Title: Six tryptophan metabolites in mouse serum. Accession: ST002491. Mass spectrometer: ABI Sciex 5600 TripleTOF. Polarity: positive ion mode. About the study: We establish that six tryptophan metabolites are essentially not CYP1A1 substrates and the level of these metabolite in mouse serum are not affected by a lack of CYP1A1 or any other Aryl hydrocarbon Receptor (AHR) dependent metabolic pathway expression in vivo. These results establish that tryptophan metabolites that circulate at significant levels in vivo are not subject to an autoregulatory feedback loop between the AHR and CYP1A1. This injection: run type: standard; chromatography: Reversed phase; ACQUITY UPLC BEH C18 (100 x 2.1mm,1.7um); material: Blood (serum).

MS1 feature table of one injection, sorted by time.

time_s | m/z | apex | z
547 | 396.2603 | 9.1e1 | -
547 | 267.1203 | 9.0e1 | -
547 | 109.0997 | 8.0e1 | -
547 | 321.1677 | 4.8e1 | -
549 | 96.9605 | 6.8e2 | -
549 | 239.0910 | 4.2e2 | -
549 | 337.2237 | 3.0e2 | -
549 | 387.1996 | 2.6e2 | -
549 | 783.5708 | 1.8e2 | -
549 | 286.1331 | 1.8e2 | -
549 | 279.1602 | 1.7e2 | -
549 | 307.1509 | 1.7e2 | -
549 | 299.1099 | 1.7e2 | -
549 | 184.8853 | 1.6e2 | -
549 | 338.2200 | 1.6e2 | -
549 | 155.0684 | 1.5e2 | -
549 | 82.0132 | 1.4e2 | -
549 | 297.1673 | 1.3e2 | -
549 | 115.0743 | 1.3e2 | -
549 | 123.0804 | 1.0e2 | -
549 | 561.3244 | 9.2e1 | -
549 | 135.9259 | 9.1e1 | -
549 | 181.0828 | 8.7e1 | -
549 | 59.0487 | 8.0e1 | -
549 | 225.1472 | 7.8e1 | -
549 | 161.0122 | 6.6e1 | -
549 | 457.2381 | 5.6e1 | -
551 | 313.1445 | 1.3e2 | -
551 | 360.2087 | 9.8e1 | -
554 | 349.1940 | 1.1e2 | -
554 | 237.1097 | 1.1e2 | -
554 | 182.9852 | 5.6e1 | -
554 | 56.9416 | 4.6e1 | -
556 | 215.0906 | 9.7e1 | -
556 | 490.3084 | 7.6e1 | -
556 | 314.1656 | 6.5e1 | -
556 | 445.1240 | 6.2e1 | -
558 | 336.1287 | 1.8e2 | -
558 | 309.1302 | 1.5e2 | -
558 | 367.1746 | 1.5e2 | -
558 | 295.1519 | 1.4e2 | -
558 | 253.1800 | 1.3e2 | -
558 | 575.3396 | 1.0e2 | -
558 | 87.9363 | 9.1e1 | -
558 | 242.8850 | 7.7e1 | -
561 | 385.2231 | 6.0e2 | -
561 | 225.9125 | 3.7e2 | -
561 | 570.3857 | 2.9e2 | -
561 | 410.2795 | 2.8e2 | -
561 | 806.5767 | 2.7e2 | 1
561 | 289.1243 | 2.3e2 | -
561 | 287.1461 | 2.3e2 | -
561 | 251.1645 | 2.3e2 | -
561 | 156.0427 | 2.2e2 | -
561 | 258.8860 | 2.2e2 | -
561 | 277.1021 | 2.1e2 | -
561 | 486.8247 | 2.0e2 | -
561 | 102.0909 | 1.9e2 | -
561 | 234.0979 | 1.7e2 | -
561 | 414.2694 | 1.7e2 | -
561 | 123.0971 | 1.7e2 | -
561 | 73.9445 | 1.5e2 | -
561 | 136.1121 | 1.5e2 | -
561 | 215.0878 | 1.5e2 | -
561 | 296.8612 | 1.4e2 | -
561 | 293.1349 | 1.3e2 | -
561 | 171.0992 | 1.3e2 | -
561 | 333.1539 | 1.2e2 | -
561 | 130.1588 | 1.2e2 | -
561 | 279.1207 | 1.1e2 | -
561 | 172.9561 | 1.1e2 | -
561 | 341.1610 | 1.0e2 | -
561 | 314.9072 | 9.7e1 | -
561 | 139.9863 | 7.7e1 | -
561 | 54.4969 | 6.5e1 | -
561 | 242.1082 | 6.4e1 | -
561 | 207.1003 | 5.9e1 | -
561 | 139.0755 | 4.8e1 | -
563 | 415.2307 | 1.6e2 | -
563 | 195.1370 | 8.9e1 | -
566 | 442.3360 | 9.0e1 | -
568 | 235.1317 | 1.5e2 | -
568 | 281.1382 | 9.0e1 | -
570 | 425.3115 | 2.4e2 | -
570 | 783.5813 | 1.6e2 | -
570 | 512.3456 | 1.5e2 | -
570 | 275.1627 | 1.4e2 | -
570 | 131.9651 | 1.4e2 | -
570 | 445.2405 | 1.2e2 | -
570 | 236.1664 | 1.2e2 | -
570 | 183.0625 | 1.2e2 | -
570 | 239.1256 | 1.1e2 | -
570 | 101.9638 | 1.1e2 | -
570 | 214.1139 | 1.1e2 | -
570 | 536.1660 | 1.1e2 | -
570 | 223.1310 | 9.7e1 | -
570 | 481.2654 | 9.6e1 | -
570 | 191.1054 | 7.9e1 | -
570 | 323.1834 | 7.5e1 | -
570 | 327.0783 | 5.5e1 | -
573 | 238.1774 | 5.0e2 | -
573 | 275.8892 | 3.1e2 | -
573 | 760.5775 | 3.0e2 | -
573 | 239.1282 | 2.1e2 | -
573 | 140.9970 | 2.0e2 | -
573 | 167.9182 | 1.9e2 | -
573 | 77.9979 | 1.7e2 | -
573 | 69.0126 | 1.6e2 | -
573 | 155.0673 | 1.4e2 | -
573 | 583.4057 | 1.3e2 | -
573 | 153.0540 | 1.1e2 | -
573 | 233.0796 | 1.0e2 | -
573 | 144.9823 | 9.8e1 | -
573 | 144.0655 | 9.8e1 | -
573 | 207.1373 | 9.8e1 | -
573 | 216.1285 | 8.0e1 | -
573 | 158.0029 | 6.8e1 | -
573 | 70.9911 | 5.0e1 | -
575 | 352.2368 | 7.5e1 | -
575 | 241.1414 | 6.9e1 | -
577 | 183.1358 | 8.4e2 | -
577 | 213.1474 | 8.2e1 | -
580 | 55.0083 | 3.0e2 | -
582 | 338.2197 | 1.4e2 | -
582 | 437.2351 | 1.4e2 | -
582 | 426.3051 | 1.4e2 | -
582 | 505.3378 | 1.3e2 | -
582 | 330.1977 | 1.3e2 | -
582 | 517.2989 | 1.3e2 | -
582 | 374.2244 | 1.1e2 | -
582 | 125.0938 | 7.5e1 | -
582 | 337.1073 | 6.2e1 | -
585 | 470.3305 | 3.5e2 | -
585 | 156.9658 | 3.1e2 | -
585 | 369.1948 | 2.7e2 | -
585 | 279.1573 | 2.6e2 | -
585 | 333.1520 | 2.4e2 | -
585 | 226.1795 | 2.0e2 | -
585 | 311.1495 | 1.8e2 | -
585 | 293.1345 | 1.6e2 | -
585 | 137.9642 | 1.6e2 | -
585 | 350.0692 | 1.5e2 | -
585 | 262.8586 | 1.4e2 | -
585 | 153.1287 | 1.3e2 | -
585 | 157.1219 | 1.2e2 | -
585 | 169.1226 | 1.1e2 | -
585 | 119.0865 | 1.0e2 | -
585 | 286.1356 | 1.0e2 | -
585 | 357.1488 | 1.0e2 | -
585 | 279.1792 | 9.0e1 | -
585 | 217.8600 | 7.9e1 | -
585 | 204.0960 | 7.7e1 | -
587 | 454.3015 | 4.0e2 | -
587 | 525.3592 | 3.6e2 | -
587 | 395.2649 | 3.4e2 | -
587 | 305.1608 | 3.4e2 | -
587 | 542.3931 | 2.4e2 | -
587 | 128.9691 | 2.3e2 | -
587 | 570.3886 | 1.9e2 | -
587 | 257.1005 | 1.8e2 | -
587 | 321.1300 | 1.6e2 | -
587 | 316.1812 | 1.6e2 | -
587 | 89.5067 | 1.2e2 | -
587 | 402.2183 | 1.1e2 | -
587 | 129.0527 | 1.1e2 | -
587 | 127.9734 | 8.9e1 | -
587 | 67.5228 | 8.8e1 | -
587 | 94.9653 | 8.3e1 | -
587 | 151.0367 | 6.9e1 | -
589 | 526.2963 | 1.5e2 | -
594 | 253.1428 | 1.6e2 | -
594 | 371.3169 | 1.6e2 | -
594 | 383.2063 | 7.8e1 | -
596 | 389.2518 | 1.0e3 | 1
596 | 299.1099 | 4.3e2 | -
596 | 547.3430 | 3.6e2 | -
596 | 303.8842 | 3.5e2 | -
596 | 302.1655 | 2.6e2 | -
596 | 393.2958 | 2.4e2 | -
596 | 425.3147 | 2.2e2 | -
596 | 115.0753 | 2.0e2 | -
596 | 274.1709 | 1.8e2 | -
596 | 110.9601 | 1.8e2 | -
596 | 336.1327 | 1.7e2 | -
596 | 384.2990 | 1.7e2 | -
596 | 111.0095 | 1.4e2 | -
596 | 527.2983 | 1.2e2 | -
596 | 291.1582 | 1.2e2 | -
596 | 269.1730 | 8.9e1 | -
599 | 73.0283 | 4.0e2 | -
599 | 236.1860 | 2.3e2 | -
599 | 483.3501 | 2.1e2 | -
599 | 397.1862 | 2.0e2 | -
599 | 499.2088 | 1.9e2 | -
599 | 239.0908 | 1.7e2 | -
599 | 432.2703 | 1.4e2 | -
599 | 109.9434 | 1.1e2 | -
599 | 277.1019 | 9.0e1 | -
599 | 70.9909 | 7.3e1 | -
599 | 223.0936 | 6.9e1 | -
